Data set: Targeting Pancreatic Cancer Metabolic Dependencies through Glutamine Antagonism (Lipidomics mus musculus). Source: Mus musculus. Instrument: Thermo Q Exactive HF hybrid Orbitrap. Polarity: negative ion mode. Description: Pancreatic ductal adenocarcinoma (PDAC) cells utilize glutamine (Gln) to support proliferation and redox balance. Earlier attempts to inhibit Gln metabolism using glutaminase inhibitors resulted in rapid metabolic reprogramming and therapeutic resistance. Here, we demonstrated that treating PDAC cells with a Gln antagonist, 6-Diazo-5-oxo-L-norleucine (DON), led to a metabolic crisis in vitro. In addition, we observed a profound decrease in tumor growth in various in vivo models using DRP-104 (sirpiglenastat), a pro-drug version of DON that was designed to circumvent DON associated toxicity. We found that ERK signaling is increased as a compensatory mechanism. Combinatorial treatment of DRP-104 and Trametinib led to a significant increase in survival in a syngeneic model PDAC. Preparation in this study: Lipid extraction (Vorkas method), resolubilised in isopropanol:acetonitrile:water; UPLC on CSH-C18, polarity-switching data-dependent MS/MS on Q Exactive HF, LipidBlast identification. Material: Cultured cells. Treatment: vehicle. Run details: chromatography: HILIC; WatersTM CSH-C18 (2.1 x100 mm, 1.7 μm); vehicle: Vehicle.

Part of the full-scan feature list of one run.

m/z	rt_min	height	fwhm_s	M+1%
884.5656	10.77	9.8e3	9	-
712.4939	10.79	2.0e4	16	-
798.5673	10.83	4.3e4	9	43
720.4990	10.83	2.5e4	8	56
736.4942	10.85	1.9e4	8	37
1019.5410	10.92	6.7e3	14	81
1049.5580	10.94	5.5e4	8	51
943.5127	10.94	3.6e4	9	46
1035.5422	10.94	3.0e4	8	51
1117.5447	10.94	1.9e4	8	52
1093.5451	10.94	1.4e4	16	50
1131.5606	10.94	1.3e4	9	68
852.5783	10.94	9.9e3	8	51
1025.5152	10.94	9.8e3	9	73
1043.5403	10.94	8.7e3	10	62
1028.4863	10.94	8.5e3	6	-
1125.5442	10.94	7.5e3	9	-
1027.4823	10.94	7.2e3	9	-
1199.5479	10.94	6.8e3	8	-
1025.5582	10.96	4.1e4	16	54
919.5105	10.96	3.2e4	13	-
970.5294	10.96	3.2e4	9	59
946.5298	10.96	2.7e4	14	58
749.5827	10.96	2.5e4	9	44
761.5824	10.96	2.5e4	8	44
1011.5423	10.96	2.5e4	9	60
929.5386	10.96	2.3e4	13	53
953.5393	10.96	2.2e4	9	51
1005.5014	10.96	1.9e4	9	59
981.5013	10.96	1.6e4	16	67
629.4755	10.96	1.5e4	8	33
983.5203	10.96	1.4e4	9	71
959.5188	10.96	1.3e4	9	66
921.5126	10.96	1.0e4	27	58
626.5011	10.96	9.5e3	8	-
1052.5334	10.96	8.8e3	8	70
1004.4880	10.96	8.2e3	16	-
1003.4834	10.96	8.0e3	9	-
561.3040	10.96	7.1e3	14	46
871.5723	10.98	4.6e4	10	52
1107.5607	10.98	1.4e4	14	54
1001.5139	10.98	1.2e4	13	61
861.1057	10.98	7.9e3	12	54
856.5710	10.98	7.2e3	10	-
842.5541	10.98	7.1e3	10	42
918.5428	10.98	6.7e3	5	-
833.5567	11.00	9.4e3	9	49
814.5621	11.02	4.7e4	12	57
858.4830	11.02	1.6e4	10	41
818.4739	11.02	1.6e4	10	46
867.4746	11.02	1.4e4	13	54
857.5562	11.02	1.2e4	8	62
946.5050	11.02	1.1e4	12	64
850.4847	11.02	1.0e4	12	53
902.4458	11.02	9.5e3	9	59
932.4882	11.02	8.5e3	10	60
864.5002	11.05	3.6e4	10	51
721.5041	11.05	3.1e4	8	42
845.4926	11.05	2.0e4	9	40
840.4561	11.05	1.5e4	10	50
880.4647	11.05	1.0e4	10	46
924.4290	11.05	6.3e3	9	75
788.5414	11.07	4.3e4	20	48
993.5709	11.07	9.8e3	8	63
824.5831	11.11	3.1e4	10	51
746.5150	11.11	1.2e4	9	-
605.4565	11.11	1.1e4	14	30
764.5464	11.11	1.0e4	10	41
810.5671	11.11	6.7e3	9	-
808.5130	11.13	3.9e4	17	48
890.5159	11.13	2.0e4	14	41
899.5675	11.13	9.2e3	19	58
844.4896	11.13	8.6e3	14	-
893.4913	11.13	7.3e3	18	-
866.4722	11.13	7.0e3	17	-
762.5081	11.16	3.0e4	9	61
694.4833	11.18	1.4e4	9	43
871.5092	11.20	7.4e3	16	46
829.5237	11.22	3.1e4	18	-
911.5273	11.22	1.2e4	16	46
659.4672	11.22	6.3e3	29	-
832.5143	11.24	3.8e4	9	54
914.5173	11.24	1.5e4	9	46
895.5096	11.24	8.7e3	8	56
805.4783	11.24	7.1e3	18	57
712.4939	11.26	1.8e4	13	42
850.5984	11.26	7.5e3	8	75
502.9691	11.29	6.8e3	246	-
760.5510	11.31	1.0e4	22	-
800.5478	11.31	7.0e3	8	61
840.5776	11.33	3.8e4	17	49
850.5602	11.33	1.0e4	11	64
814.5617	11.35	6.2e4	13	-
822.5663	11.35	2.3e4	9	53
858.5287	11.35	2.1e4	9	54
746.5355	11.35	1.9e4	8	-
877.5008	11.35	7.8e3	14	-
932.5665	11.35	6.3e3	9	-
1061.5644	11.37	1.5e4	10	65
845.5647	11.37	1.4e4	10	-
849.5525	11.37	1.1e4	18	-
815.5076	11.37	8.3e3	17	-
927.5457	11.37	7.7e3	8	-
422.9322	11.37	7.3e3	16	-
598.8948	11.37	7.0e3	13	-
846.5604	11.40	5.8e4	9	46
993.5766	11.40	4.5e4	12	57
822.5153	11.40	3.3e4	9	40
761.2131	11.40	3.0e4	6	50
903.5145	11.40	2.2e4	10	86
631.4717	11.40	2.2e4	17	38
914.5481	11.40	2.1e4	9	38
830.5268	11.40	1.9e4	18	27
468.3152	11.40	1.5e4	10	-
987.5590	11.40	1.4e4	10	64
985.8338	11.40	1.2e4	6	-
957.8024	11.40	1.2e4	10	63
857.4879	11.40	1.0e4	10	61
859.5590	11.40	1.0e4	9	-
879.4703	11.40	1.0e4	12	65
972.5058	11.40	9.5e3	8	-
884.5064	11.40	8.9e3	12	48
1055.5469	11.40	7.8e3	5	-
832.4964	11.40	7.6e3	8	-
883.5435	11.40	7.6e3	8	-
969.5702	11.40	7.0e3	14	-
785.5935	11.40	6.9e3	5	-
685.4819	11.40	6.8e3	9	-
616.4719	11.40	6.8e3	10	-
955.5165	11.40	6.5e3	9	-
849.5327	11.40	6.4e3	7	-
819.5413	11.42	7.1e4	10	47
897.5575	11.42	6.2e4	9	43
815.5591	11.42	3.6e4	13	69
979.5608	11.42	3.5e4	12	48
821.5110	11.42	3.5e4	10	-
901.5444	11.42	3.1e4	10	50
1464.1503	11.42	3.0e4	9	113
761.9598	11.42	2.9e4	8	44
919.5720	11.42	2.9e4	9	51
1007.5923	11.42	2.7e4	12	46
440.2838	11.42	2.1e4	9	25
587.5082	11.42	2.0e4	20	49
805.5253	11.42	1.8e4	9	49
615.5397	11.42	1.6e4	17	49
832.5457	11.42	1.6e4	8	43
760.5840	11.42	1.5e4	9	-
1001.5756	11.42	1.4e4	9	51
969.5321	11.42	1.3e4	10	47
905.5566	11.42	1.2e4	9	58
1546.1510	11.42	1.1e4	8	87
777.5773	11.42	1.1e4	9	63
1532.1364	11.42	1.0e4	6	110
828.5775	11.42	1.0e4	16	-
819.4973	11.42	9.9e3	6	-
407.2836	11.42	9.5e3	17	-
1450.1341	11.42	9.4e3	6	100
889.4995	11.42	9.3e3	6	-
979.7495	11.42	9.0e3	8	-
986.5219	11.42	8.7e3	10	-
698.4749	11.42	8.7e3	9	39
1047.5491	11.42	8.6e3	9	64
985.5175	11.42	8.6e3	12	-
498.3080	11.42	8.5e3	17	-
783.5645	11.42	8.3e3	9	-
1039.8049	11.42	7.8e3	9	-
917.4982	11.42	7.6e3	8	-
1440.1055	11.42	7.5e3	8	-
1004.5490	11.42	6.3e3	10	-
701.5956	11.42	6.2e3	9	-
553.8753	11.44	2.4e4	19	-
928.5651	11.44	2.3e4	9	-
887.5303	11.44	2.1e4	12	48
1075.5793	11.44	1.5e4	12	69
738.5104	11.44	1.3e4	11	-
983.5476	11.44	1.1e4	10	58
795.4963	11.44	9.6e3	13	68
965.5455	11.44	9.3e3	10	-
351.0839	11.44	8.5e3	20	-
558.3292	11.44	7.7e3	17	-
1069.5624	11.44	7.3e3	12	80
793.5718	11.44	6.5e3	6	-
1143.5665	11.44	6.4e3	9	-
748.5514	11.46	1.4e4	9	-
449.3127	11.48	4.9e4	21	23
393.2940	11.48	1.1e4	25	-
1025.5578	11.48	1.0e4	11	60
876.5789	11.48	8.1e3	20	-
943.5544	11.50	3.0e4	16	58
373.0453	11.50	1.3e4	21	-
412.2167	11.50	7.4e3	17	-
919.5101	11.50	6.7e3	16	-
477.3440	11.50	6.6e3	11	-
946.5288	11.50	6.6e3	9	-
459.3272	11.50	6.5e3	13	-
419.3202	11.52	3.4e4	21	27
445.3542	11.52	2.8e4	13	-
782.4965	11.52	1.6e4	11	45
381.0094	11.52	1.6e4	25	-
855.5386	11.52	1.5e4	17	68
700.4935	11.52	1.5e4	11	36
364.9513	11.52	1.4e4	11	-
366.2707	11.52	1.3e4	22	-
469.2660	11.52	1.2e4	12	-
463.0127	11.52	1.1e4	17	-
358.9346	11.52	9.9e3	12	-
564.3448	11.52	8.9e3	24	-
479.2653	11.52	8.6e3	12	-
762.5225	11.52	7.9e3	7	-
408.9821	11.52	7.1e3	11	-
864.5003	11.52	7.0e3	11	-
493.3559	11.52	6.8e3	22	-
530.9999	11.52	6.5e3	20	-
352.2131	11.55	5.3e4	8	23
358.1514	11.55	3.6e4	14	12
472.2405	11.55	2.5e4	9	20
641.4465	11.55	2.3e4	8	39
440.9982	11.55	2.3e4	26	-
394.1484	11.55	2.3e4	8	22
445.2218	11.55	2.3e4	9	15
409.2449	11.55	2.0e4	9	-
434.9811	11.55	1.9e4	30	-
494.2219	11.55	1.7e4	8	51
672.4164	11.55	1.7e4	13	51
387.0265	11.55	1.7e4	12	-
982.5252	11.55	1.3e4	8	44
417.3225	11.55	1.3e4	16	31
403.3071	11.55	1.3e4	18	-
455.2508	11.55	1.3e4	8	-
350.9358	11.55	1.2e4	25	-
720.4982	11.55	1.2e4	14	38
612.3949	11.55	1.1e4	18	45
646.4828	11.55	1.1e4	11	37
561.3040	11.55	1.0e4	11	-
351.1815	11.55	9.0e3	16	-
447.3454	11.55	8.7e3	7	-
421.2994	11.55	8.3e3	16	-
516.9842	11.55	8.3e3	29	-
695.3134	11.55	8.1e3	13	55
370.1697	11.55	7.9e3	20	-
619.4621	11.55	7.7e3	9	-
432.9391	11.55	7.6e3	17	-
630.3695	11.55	7.1e3	17	-
378.1535	11.55	7.1e3	7	-
420.2428	11.55	6.8e3	13	-
405.3040	11.55	6.5e3	16	-
494.9699	11.55	6.4e3	51	-
430.9693	11.55	6.2e3	42	-
740.5018	11.57	7.0e4	8	47
767.5204	11.57	5.1e4	8	40
914.5368	11.57	4.3e4	8	45
373.0106	11.57	3.4e4	33	10
928.5527	11.57	3.1e4	8	60
822.5047	11.57	2.9e4	8	44
366.9935	11.57	2.2e4	114	-
802.4914	11.57	2.1e4	11	52
448.9968	11.57	1.8e4	108	-
849.5242	11.57	1.8e4	9	49
996.5401	11.57	1.7e4	8	52
690.5089	11.57	1.7e4	8	38
900.5214	11.57	1.6e4	8	50
455.0140	11.57	1.6e4	13	-
352.9783	11.57	1.3e4	279	-
904.5073	11.57	1.3e4	7	-
906.4782	11.57	1.1e4	7	84
825.4796	11.57	1.0e4	9	-
577.4152	11.57	1.0e4	13	37
818.5178	11.57	1.0e4	9	56
523.0012	11.57	9.4e3	20	-
1010.5621	11.57	9.3e3	19	-
658.4005	11.57	9.2e3	18	-
890.4932	11.57	7.9e3	7	60
358.9459	11.57	7.8e3	7	-
521.2759	11.57	7.7e3	20	-
931.5302	11.57	7.4e3	11	-
808.4897	11.57	7.4e3	7	-
922.5391	11.57	7.3e3	17	-
1064.5276	11.57	7.1e3	7	-
1078.5475	11.57	6.9e3	16	-
681.4875	11.59	1.7e4	14	40
447.0643	11.59	9.2e3	21	-
508.3744	11.59	7.7e3	16	-
539.8598	11.59	7.5e3	26	-
537.0171	11.59	7.0e3	8	-
446.3576	11.59	6.5e3	14	-
797.5356	11.62	1.2e4	8	47
890.5938	11.64	6.1e4	20	49
955.5540	11.64	1.3e4	8	53
866.5935	11.64	1.1e4	10	58
657.4876	11.66	7.0e3	16	46
750.5096	11.68	9.0e3	6	60
845.5566	11.70	4.8e4	9	-
840.5777	11.70	4.7e4	10	51
696.4986	11.70	3.5e4	9	41
895.5726	11.70	1.2e4	9	53
826.5624	11.70	6.7e3	13	-
772.6107	11.74	7.6e3	9	37
782.6394	11.77	2.0e4	10	45
707.5033	11.77	1.8e4	16	37
878.6579	11.77	1.6e4	10	49
864.6426	11.77	1.3e4	8	39
799.6291	11.77	7.0e3	10	-
795.6483	11.79	7.7e3	9	-
786.5306	11.81	6.5e4	21	47
736.5512	11.88	3.9e4	11	45
897.5876	11.88	3.1e4	12	51
734.5356	11.88	1.0e4	11	55
816.5384	11.88	6.5e3	9	-
787.5984	11.90	3.0e4	9	42
672.4985	11.90	1.7e4	12	43
863.5571	11.90	1.4e4	16	-
810.5658	11.90	1.3e4	9	54
812.5456	11.90	1.3e4	16	46
828.5768	11.90	1.0e4	18	-
732.4979	11.90	8.5e3	7	51
953.5757	11.92	1.1e4	14	-
727.4540	11.92	9.7e3	12	49
1014.4955	11.92	6.7e3	14	-
908.4482	11.92	6.4e3	14	-
926.5365	11.94	3.9e4	13	54
790.1591	11.94	1.7e4	8	52
933.4974	11.94	1.6e4	13	37
659.5137	11.94	1.5e4	9	39
850.4903	11.94	1.4e4	13	-
1104.5578	11.94	1.3e4	13	69
1025.5300	11.94	1.0e4	14	-
986.7802	11.94	1.0e4	13	55
747.5191	11.94	9.6e3	9	-
1098.5405	11.94	7.3e3	12	-
351.1448	11.94	6.4e3	21	-
954.5672	11.96	6.9e4	12	57
848.5198	11.96	6.4e4	12	56
716.5242	11.96	6.2e4	10	39
828.5068	11.96	6.0e4	12	53
875.5390	11.96	5.2e4	12	48
1008.5393	11.96	2.6e4	13	54
957.5433	11.96	2.1e4	10	38
1036.5699	11.96	1.6e4	12	53
834.5044	11.96	1.5e4	13	65
1012.5254	11.96	1.2e4	10	49
998.5110	11.96	1.1e4	13	58
878.5137	11.96	1.0e4	12	-
1030.5528	11.96	9.6e3	10	57
1015.5008	11.96	9.0e3	12	-
1039.5459	11.96	8.5e3	12	63
946.4765	11.96	8.1e3	13	-
407.2835	11.96	7.2e3	13	-
553.8750	11.99	4.3e4	5	20
1022.5550	11.99	3.6e4	12	56
844.5328	11.99	3.6e4	12	45
722.5141	11.99	2.7e4	10	47
851.4938	11.99	2.6e4	12	44
948.5504	11.99	2.3e4	10	50
790.9528	11.99	2.0e4	5	51
1522.1074	11.99	1.7e4	12	76
916.5080	11.99	1.7e4	13	60
932.4928	11.99	1.5e4	13	-
943.5267	11.99	1.5e4	13	51
824.4755	11.99	1.4e4	12	51
1090.5420	11.99	1.3e4	13	62
1016.5379	11.99	1.3e4	13	-
539.8594	11.99	1.3e4	9	-
934.5348	11.99	1.2e4	12	42
861.5239	11.99	1.1e4	14	63
789.5601	11.99	1.1e4	12	-
886.4657	11.99	1.1e4	12	61
913.4850	11.99	9.3e3	13	50
551.8800	11.99	7.7e3	17	-
655.9438	11.99	7.6e3	13	-
553.9113	11.99	7.2e3	13	-
588.5113	11.99	7.1e3	10	-
930.5229	12.01	2.4e4	12	66
806.5562	12.01	7.3e3	14	-
910.5171	12.01	7.2e3	10	-
805.5404	12.01	7.2e3	10	-
1068.7832	12.01	6.4e3	13	-
1590.0923	12.01	6.4e3	8	101
700.4933	12.03	7.3e3	18	-
1080.5128	12.03	6.9e3	14	-
909.4525	12.03	6.7e3	9	-
791.1744	12.03	6.2e3	8	-
774.5667	12.07	6.7e4	11	46
760.5506	12.07	9.5e3	16	55
762.5091	12.09	7.2e4	9	48
773.5351	12.09	2.0e4	17	-
738.5092	12.09	1.1e4	17	59
844.5120	12.09	6.9e3	9	59
469.8539	12.11	8.2e3	19	-
598.8942	12.11	7.0e3	15	-
850.5976	12.14	5.2e4	12	60
748.5297	12.14	1.1e4	8	52
945.5252	12.14	1.1e4	9	47
568.4951	12.16	7.3e4	8	37
969.5699	12.16	4.4e4	8	51
554.4792	12.16	4.0e4	9	44
911.5668	12.16	3.0e4	8	48
775.5502	12.16	2.0e4	9	-
843.5527	12.16	1.3e4	11	31
1051.5743	12.16	1.2e4	8	56
931.5538	12.16	1.1e4	9	56
